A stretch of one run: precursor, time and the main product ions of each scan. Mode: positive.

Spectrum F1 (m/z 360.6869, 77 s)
- MAJOR (15-100%): 84.0730 86.0903 110.0647 116.0648 129.0996 235.1165 289.1583 303.1590 360.6881
- MINOR (0-15%): 84.0385 95.0533 107.0580 111.0684 117.0628 127.0519 147.0695 152.0772 157.1313 166.0574 171.1119 185.1277 189.1186 192.0777 194.0954 199.0658 223.1566 226.1180 234.1153 239.1430 244.1283 251.1536 262.1422 289.1988 312.1582 337.1544 359.1512

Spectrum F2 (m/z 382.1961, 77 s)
- MAJOR (15-100%): 84.0737 86.0897 164.1036 166.0827 207.1461 208.1513 217.0804 235.1459 382.1949
- MINOR (0-15%): 84.0378 108.0765 110.0659 120.0755 124.0770 129.0585 129.0979 131.0800 136.0713 165.1063 171.0768 173.0735 175.1228 178.1100 189.0777 203.0515 235.1126 253.1592 261.1236 274.1536 290.1065 314.1237 320.1396 372.7027 373.1876 375.6582 380.4214

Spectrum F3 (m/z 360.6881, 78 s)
- MAJOR (15-100%): 84.0377 84.0731 86.0897 110.0650 116.0658 129.0978 176.1167 289.1590 360.6891
- MINOR (0-15%): 85.0773 101.0659 124.0590 130.1019 136.0694 152.0790 156.0710 157.1323 166.0567 171.1049 209.0885 226.1138 227.1035 234.1238 236.0803 239.1478 244.1277 251.1520 280.1524 303.1556 304.6712 312.1626 327.1842 333.6695 337.1541 351.6844 352.6880

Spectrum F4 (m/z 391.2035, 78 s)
- MAJOR (15-100%): 84.0369 84.0744 86.0893 102.0488 110.0655 120.0729 129.0973 130.0448 148.0573 178.1324 223.1546 230.1395 233.1487 235.0893 244.1266 251.1495 330.1790 355.1886 361.2040 376.1906 376.6942 391.1999
- MINOR (0-15%): 83.0541 115.0803 139.0808 147.0729 157.0938 167.0805 179.1319 187.1052 206.1264 217.0799 245.1282 307.1647 367.6797 373.1928

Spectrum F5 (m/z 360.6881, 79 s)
- MAJOR (15-100%): 84.0382 84.0732 86.0895 110.0647 116.0654 129.0971 289.1583 303.1558 360.6872
- MINOR (0-15%): 88.0330 102.0485 117.0721 120.0760 127.0812 166.0585 169.1341 181.0594 209.0886 213.1583 217.0811 226.1162 227.1011 227.1167 233.1386 235.1128 239.1512 242.1421 245.1262 251.1515 253.1345 305.1682 312.1604 341.1809 352.1767 355.1557 359.1267

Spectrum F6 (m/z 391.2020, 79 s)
- MAJOR (15-100%): 84.0367 84.0737 86.0900 102.0490 110.0661 120.0742 129.0978 130.0461 147.0743 148.0573 178.1312 217.0792 223.1551 230.1385 244.1281 245.1256 251.1510 274.1175 355.1899 376.1917 391.2007
- MINOR (0-15%): 93.0381 139.0822 179.1350 187.0883 187.1014 199.1801 205.0946 222.1234 240.1375 246.1229 307.1627 361.1965 373.2137 376.6864 379.2086

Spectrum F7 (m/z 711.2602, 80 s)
- MAJOR (15-100%): 139.0822 167.0788 195.0729 197.0899 199.1048 225.0894 227.1023 229.1177 296.1227 321.1566 322.1630 344.1865 368.0836 413.2047 478.1942 576.1672 594.1801 595.2769 596.2719 613.2849 614.2908 693.2546 711.2575
- MINOR (0-15%): 168.0811 179.0789 183.0757 250.1143 252.0959 324.1226 326.1700 332.1533 345.1917 367.1574 414.2025 577.2724 694.2535

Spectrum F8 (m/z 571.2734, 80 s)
- MAJOR (15-100%): 143.0410 185.0502 187.1057 188.1097 268.0902 367.1608 385.1744
- MINOR (0-15%): 84.0385 86.0896 110.0650 115.0397 126.0509 129.1049 138.0491 166.0656 169.0898 185.1610 203.1080 222.0872 227.1130 240.0972 241.1147 244.1267 262.1075 269.0930 286.1019 286.1692 287.1033 339.1660 357.1834 359.1585 360.1592 368.1676 553.2603 568.2759 569.2714

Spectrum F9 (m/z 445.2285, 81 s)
- MAJOR (15-100%): 245.1115
- MINOR (0-15%): 84.0408 86.0889 102.0462 130.0455 142.0799 147.0717 173.1244 174.1299 201.1202 215.1353 217.1175 227.0993 229.1184 229.1535 244.1236 246.1170 247.1210 263.1055 445.2278

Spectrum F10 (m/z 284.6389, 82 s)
- MAJOR (15-100%): 84.0727 86.0911 98.0537 110.0641 116.0647 126.0488 165.0578 209.1010 227.1090
- MINOR (0-15%): 84.0378 85.0307 111.0696 112.0820 113.0995 120.0747 136.0670 137.0668 143.1130 144.0620 156.0753 166.0563 171.1099 181.1020 198.0957 210.0945 211.1236 217.0546 226.1350 228.1448 235.1199 237.1199 239.1357 240.1493 268.1739 269.8188 283.1160

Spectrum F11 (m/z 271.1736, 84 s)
- MAJOR (15-100%): 84.0747 86.0894 87.0931 112.0717 116.0643 171.1103 186.1208
- MINOR (0-15%): 85.0410 102.0472 110.0651 113.0692 127.0790 129.0980 143.1106 156.0833 158.0816 169.1269 174.1077 175.1180 186.0876 201.0599 207.0730 209.1295 209.9838 216.2190 223.1391 225.1559 227.1035 229.2226 237.1054 241.2257 242.1993 252.0502 253.1515 254.1615 269.1382

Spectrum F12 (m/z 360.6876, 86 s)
- MAJOR (15-100%): 84.0734 110.0650 116.0654 129.0971 289.1552 360.6881
- MINOR (0-15%): 83.0526 84.0377 86.0891 88.0319 111.0603 117.0685 138.0665 156.0721 166.0592 176.1170 177.1215 178.1319 181.0582 207.1467 209.0899 224.1737 226.1169 227.0639 235.1176 239.1416 244.1309 248.1538 251.1488 253.1284 280.1485 290.1594 303.1559 336.1268 337.1456 355.1578

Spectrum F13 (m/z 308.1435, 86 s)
- MAJOR (15-100%): 84.0368 84.0738 104.0461 129.0975 150.0539 209.0890 240.1322 275.1358 284.1417
- MINOR (0-15%): 85.0408 102.0472 106.0404 111.0848 116.0640 120.0743 130.0433 130.1010 133.0279 149.1006 151.0522 177.0915 181.0938 195.1087 211.1198 220.1133 222.1204 227.1035 228.1747 238.1362 241.1373 247.1069 261.1335 268.1284 285.1427 286.1412 292.1973

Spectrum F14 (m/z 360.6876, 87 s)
- MAJOR (15-100%): 84.0736 110.0649 116.0652 129.0966 289.1567 360.6868
- MINOR (0-15%): 83.0511 84.0370 86.0882 93.0388 117.0680 130.0938 139.0480 139.0808 156.0736 166.0547 176.1149 178.1322 181.0578 209.0900 226.1165 235.1181 239.1416 244.1278 251.1488 253.1273 269.1600 290.1612 303.1560 305.1696 312.1626 336.1286 337.1506 352.1716 352.6743 355.1617

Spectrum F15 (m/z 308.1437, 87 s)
- MAJOR (15-100%): 84.0366 84.0729 102.0482 104.0465 129.0969 133.0267 150.0538 181.0945 205.0958 211.1130 222.1215 240.1336 275.1338 284.1415 286.1400
- MINOR (0-15%): 86.0887 111.0863 112.0721 130.0444 130.0943 139.0832 171.0885 180.0986 185.0889 194.1269 195.1091 199.1047 205.0372 209.0909 223.1026 223.1204 227.1018 241.1384 245.1113 247.1056 285.1200

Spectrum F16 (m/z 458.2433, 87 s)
- MAJOR (15-100%): 84.0725 86.0893 129.0968 203.1004 217.1165 244.1272 343.1983
- MINOR (0-15%): 84.0368 85.0757 102.0479 116.0667 120.0744 131.1122 139.0823 183.1477 197.1630 204.1013 208.0930 215.1376 218.1200 229.1520 239.1501 240.1352 242.1466 243.1368 245.1113 341.2519 343.6956 356.1862 356.6877 391.7222 392.2269 449.7328 456.2197 456.3198 458.2423

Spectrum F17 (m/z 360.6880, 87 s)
- MAJOR (15-100%): 84.0734 110.0655 116.0646 129.0973 289.1577 360.6879
- MINOR (0-15%): 83.0552 84.0358 86.0882 88.0303 95.0545 111.0669 117.0691 156.0736 166.0570 176.1166 181.0589 223.1577 226.1168 234.1221 235.1150 239.1410 244.1320 248.1604 251.1500 253.1262 290.1622 303.1565 305.1730 312.1624 312.6594 336.1308 337.1416 351.6821 352.1711 355.1603

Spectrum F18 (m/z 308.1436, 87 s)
- MAJOR (15-100%): 84.0370 84.0729 102.0503 104.0457 129.0980 130.0439 130.0984 139.0827 150.0533 205.0935 222.1214 240.1317 275.1353 284.1423
- MINOR (0-15%): 85.0393 85.0738 110.0678 111.0830 116.0610 120.0758 133.0278 148.0593 149.1032 177.1008 181.0940 195.1120 199.1068 209.0876 211.1142 227.0980 241.1276 256.0813 257.1133 268.1223 285.1451 286.1413

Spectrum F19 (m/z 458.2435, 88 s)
- MAJOR (15-100%): 84.0727 86.0890 129.0969 203.0997 215.1344 217.1157 244.1284
- MINOR (0-15%): 84.0363 87.0923 101.0982 102.0497 116.0648 131.1129 138.1221 169.1303 183.1441 185.1626 197.1248 197.1620 204.1021 214.1540 218.1198 240.1320 242.1490 243.1302 245.1081 245.1295 246.1274 341.2530 342.2565 356.1853 356.6858 357.1934 360.6845 373.1634 456.3204

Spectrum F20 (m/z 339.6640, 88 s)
- MAJOR (15-100%): 110.0653 130.0448 147.0714 189.0729 190.0571 193.0678 235.0812 244.1290 304.1043 322.1162
- MINOR (0-15%): 84.0367 84.0724 86.0889 101.0656 139.0444 157.0945 165.0702 172.0419 180.0675 195.1105 207.0819 210.0798 217.0758 218.0569 226.1135 227.0988 228.1052 236.0817 244.1647 277.0901 292.0956 294.1159 305.1159 315.1857 323.1135 337.6749

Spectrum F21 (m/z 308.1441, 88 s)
- MAJOR (15-100%): 84.0379 84.0730 104.0475 129.0972 150.0549 181.0948 209.0895 211.1116 222.1241 240.1344 275.1362 284.1426
- MINOR (0-15%): 86.0910 102.0492 106.0431 110.0905 111.0867 116.0648 130.0461 133.0271 139.0824 171.0861 177.0991 195.0354 195.1062 199.1029 205.0911 210.0963 223.1275 227.1054 241.1400 247.1151 258.1351 268.1295 286.1390 292.1612

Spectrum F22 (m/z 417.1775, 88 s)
- MAJOR (15-100%): 86.0892 125.0655 159.0877 169.1281 183.1476 197.1260 211.1424 256.1440 284.1389 303.0994 310.2115 316.1884 320.1250 415.2569 417.1809
- MINOR (0-15%): 87.0922 117.0512 130.0631 132.0771 142.0604 144.0753 145.0769 148.0571 160.0918 170.0549 170.1372 199.1827 213.1520 215.0796 219.1299 229.1529 247.1235 257.1479 285.1375 317.1898 321.1310

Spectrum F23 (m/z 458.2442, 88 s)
- MAJOR (15-100%): 84.0732 86.0892 129.0970 203.1002 217.1166 244.1296 456.3158
- MINOR (0-15%): 84.0355 87.0910 101.0992 102.0485 110.0657 116.0659 129.0592 130.0437 131.1145 169.0932 170.1118 197.1638 200.1744 204.1015 215.1376 218.1198 228.1664 229.1510 239.1488 243.1344 245.1210 327.1164 341.2537 342.2600 343.1994 356.1884 360.6893 361.1924 458.2474

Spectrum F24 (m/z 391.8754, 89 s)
- MAJOR (15-100%): 84.0376 84.0732 86.0888 102.0465 110.0641 120.0599 120.0749 129.0974 130.0471 132.0724 147.0724 171.1134 172.1143 199.1020 217.1161 244.1297 245.1252 380.1973 385.8769
- MINOR (0-15%): 182.0407 203.1008 209.0931 218.1214 219.1329 226.1195 230.1415 231.0940 270.1808 271.1815 276.1516 293.1268 337.1563 340.6690 358.1926 371.2061 390.2484

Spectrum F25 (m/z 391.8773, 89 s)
- MAJOR (15-100%): 84.0734 86.0892 120.0598 120.0746 129.0977 147.0734 217.1195 225.1553 244.1279 245.1299 374.1921 380.1978 385.8700
- MINOR (0-15%): 84.0378 102.0467 110.0680 116.0662 130.0461 130.1032 132.0759 136.0728 171.1106 172.1115 199.1078 218.1200 219.1398 226.1177 230.1410 242.1844 243.1469 271.1835 276.1610 341.1797 355.1895 358.1981 390.2370

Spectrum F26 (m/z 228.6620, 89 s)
- MAJOR (15-100%): 84.0724 86.0883 101.1024 116.0649 129.0979 200.1735
- MINOR (0-15%): 84.0342 85.0739 87.0920 96.0500 102.0955 110.0677 111.0496 117.0531 130.0978 138.1239 139.1218 152.0830 163.9440 166.0969 167.1476 169.0928 181.1038 182.1567 183.1465 183.1625 184.9572 197.0861 197.1592 209.0923 210.1579 211.0973 211.1453 222.0612 222.1580 226.1439

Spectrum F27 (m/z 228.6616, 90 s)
- MAJOR (15-100%): 84.0727 116.0636 129.0974 183.1444 197.1610
- MINOR (0-15%): 85.0412 86.0539 86.0829 86.1003 87.0927 101.0994 105.9280 110.0673 118.0809 125.0661 130.0613 138.0320 139.9878 149.1167 157.1292 159.1039 163.0114 165.1574 166.0843 181.1257 182.0943 183.0906 183.9668 184.1559 195.0790 199.1630 204.0699 209.0901 211.1059 211.1372 227.1515

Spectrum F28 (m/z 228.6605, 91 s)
- MAJOR (15-100%): 84.0715 86.0907 112.0860 116.0652 117.0695 129.0962 197.1634
- MINOR (0-15%): 87.0856 101.1018 114.0868 123.9682 127.0837 130.0808 130.1053 136.0717 138.1230 139.0478 139.0793 140.0292 141.0964 150.1383 155.1153 169.1613 181.0966 181.1346 181.2217 183.0709 183.1519 192.0591 198.1481 199.1274 200.1831 210.1525 211.1357 219.1473 222.0240

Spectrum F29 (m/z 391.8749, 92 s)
- MAJOR (15-100%): 84.0352 84.0733 86.0885 102.0486 120.0752 129.0961 130.0457 147.0711 171.1084 197.1263 217.1188 244.1251 261.1205 355.1858
- MINOR (0-15%): 85.0792 103.0468 110.0674 124.1038 132.0699 132.0976 154.0818 157.0868 167.0482 167.1179 190.1019 195.1117 198.1169 199.1051 208.1013 219.1326 226.1097 230.1394 231.0976 270.1753 349.1901 380.1931

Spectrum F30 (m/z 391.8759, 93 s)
- MAJOR (15-100%): 84.0733 86.0887 102.0500 110.0664 120.0744 129.0959 130.0450 147.0705 148.0532 195.1115 197.1257 198.1279 217.1139 244.1254 245.1263 358.6907 380.1986
- MINOR (0-15%): 85.0392 101.0635 101.1009 121.0732 130.0830 132.0717 155.0823 157.0951 171.1084 189.1023 200.1115 209.0659 212.1316 218.1197 226.0799 226.1200 344.1835 371.2098 374.1597

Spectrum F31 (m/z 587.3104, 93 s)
- MAJOR (15-100%): 84.0734 129.0968 217.1167 218.1215 587.3071
- MINOR (0-15%): 86.0889 87.0939 102.0489 110.0619 139.0804 169.0925 177.0999 181.0969 183.1493 187.1060 226.0804 226.1143 231.0473 236.0658 243.1094 261.1194 263.1451 283.1232 325.0984 330.2058 354.1757 355.1716 360.6887 361.1933 371.1969 465.2545 479.2519 527.7829 578.7939 579.2988 585.3552

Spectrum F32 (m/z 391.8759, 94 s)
- MAJOR (15-100%): 84.0732 197.1250 244.1269
- MINOR (0-15%): 84.0357 86.0887 110.0672 115.0790 120.0709 129.1004 130.0436 132.0969 147.0701 167.0443 169.1307 171.1094 181.0958 198.1320 199.1048 203.1043 209.0871 217.1172 218.1316 223.1483 226.1196 243.1058 243.1437 244.1677 245.1191 261.1263 317.0691 345.1765 349.1840 354.1886 380.1995

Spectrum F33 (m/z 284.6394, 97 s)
- MAJOR (15-100%): 86.0888 98.0549 110.0656 116.0665 126.0508 143.1133 144.0575 227.1108 251.1476 253.1344
- MINOR (0-15%): 83.0293 84.0362 84.0742 86.0578 111.0511 113.0922 120.0779 123.0535 128.1008 129.1001 132.0997 137.0661 137.1028 144.1169 148.0323 154.0455 182.1110 183.0726 184.0520 195.1278 205.1074 220.1207 231.1056 250.1465 266.1181 272.1105

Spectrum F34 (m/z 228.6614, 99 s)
- MAJOR (15-100%): 84.0737 86.0886 101.1000 116.0642 129.0972
- MINOR (0-15%): 85.0768 96.0731 102.1027 116.0349 117.0642 129.9668 130.0472 130.0937 139.0847 143.0726 158.0862 181.0346 181.0730 181.0949 181.9487 182.0725 183.1098 183.1470 184.0544 184.1547 187.0106 197.1610 200.1765 204.9553 208.9722 210.1582 211.1418 211.9533 213.1531 214.0822 223.0136

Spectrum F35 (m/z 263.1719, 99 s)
- MAJOR (15-100%): 86.0887 116.0656 120.0743 129.0980 147.1089 157.1291 244.1631 245.0890
- MINOR (0-15%): 75.0473 83.0523 87.0904 91.0449 96.0363 103.0456 110.0661 115.0827 130.0784 131.0868 156.0775 158.0542 158.0907 158.1306 158.1538 171.0582 171.1065 189.0733 195.1053 199.1047 205.0757 218.0927 222.9973 228.0797 231.0728 242.0785 251.0811 251.1553

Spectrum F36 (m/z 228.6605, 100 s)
- MAJOR (15-100%): 84.0730 86.0885 116.0637 129.0959 197.1609 200.1745
- MINOR (0-15%): 81.0262 98.0502 101.0193 101.1010 113.0778 117.0673 120.0468 127.0899 128.9464 130.0575 130.0983 138.1221 142.0850 143.0716 149.0497 158.0898 181.0881 183.1416 198.1651 201.1766 204.0364 204.9657 209.0935 210.0979 210.1565 211.1492 212.1428 213.0869 214.0839 222.1396

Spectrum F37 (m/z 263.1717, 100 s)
- MAJOR (15-100%): 84.0383 86.0882 103.0518 110.0633 116.0655 120.0740 157.1294 171.1051 244.1643 245.1685
- MINOR (0-15%): 116.0436 117.0516 119.0433 120.1500 121.0555 121.0783 122.0200 124.0693 136.0713 143.0909 166.0633 173.0507 173.0730 178.0720 182.1080 207.0773 211.1342 231.0633 231.9007 233.0713 239.9523 241.0969 244.1292 251.0695 252.0651 253.0695

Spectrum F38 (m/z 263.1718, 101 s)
- MAJOR (15-100%): 86.0875 110.0651 115.0443 116.0625 120.0747 129.0971 136.0700 137.0754 147.1048 157.1299 183.1474 185.1241 191.1193 226.1521 244.1605 245.0943 251.0764
- MINOR (0-15%): 84.0383 102.0487 119.0448 125.1012 130.0456 131.0489 164.1199 166.0799 188.1307 199.1069 203.0762 209.0778 211.1410 219.0184 240.0694 242.1201 243.0369 245.1449 245.1658

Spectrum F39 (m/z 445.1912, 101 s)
- MAJOR (15-100%): 84.0375 86.0902 102.0469 104.0456 116.0639 130.0471 130.0808 147.0723 169.1322 175.1022 185.0876 197.1270 203.0959 211.1407 229.1532 247.1090 258.1057 299.1223 316.1304 330.1634 334.1374 443.2507
- MINOR (0-15%): 101.0674 139.0806 141.0604 142.0807 157.0910 173.0854 183.1466 184.0659 230.1524 231.0960 241.0804 244.1233 249.1554 296.1381

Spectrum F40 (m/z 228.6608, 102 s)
- MAJOR (15-100%): 84.0723 101.1001 116.0642 129.0963 197.1694
- MINOR (0-15%): 83.0584 85.0746 86.0889 97.0686 112.0732 113.9584 114.9578 115.9575 117.0651 127.1173 129.0763 130.0971 138.1260 143.0692 151.0484 157.0862 157.1297 158.0911 159.9656 161.0209 169.0705 181.0909 183.0518 183.1487 185.1044 186.0275 193.0300 195.0818 210.1560 211.1020 214.0887

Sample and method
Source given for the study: Homo sapiens
MS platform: maXis
Method: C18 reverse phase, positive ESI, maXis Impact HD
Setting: aerobic
Extract: SPE, 100% methanol elution
Material: culture supernatant
Medium: tryptic soy broth
Strain: Staphylococcus epidermidis NIHLM015
Study: HMP cultures full set
Repository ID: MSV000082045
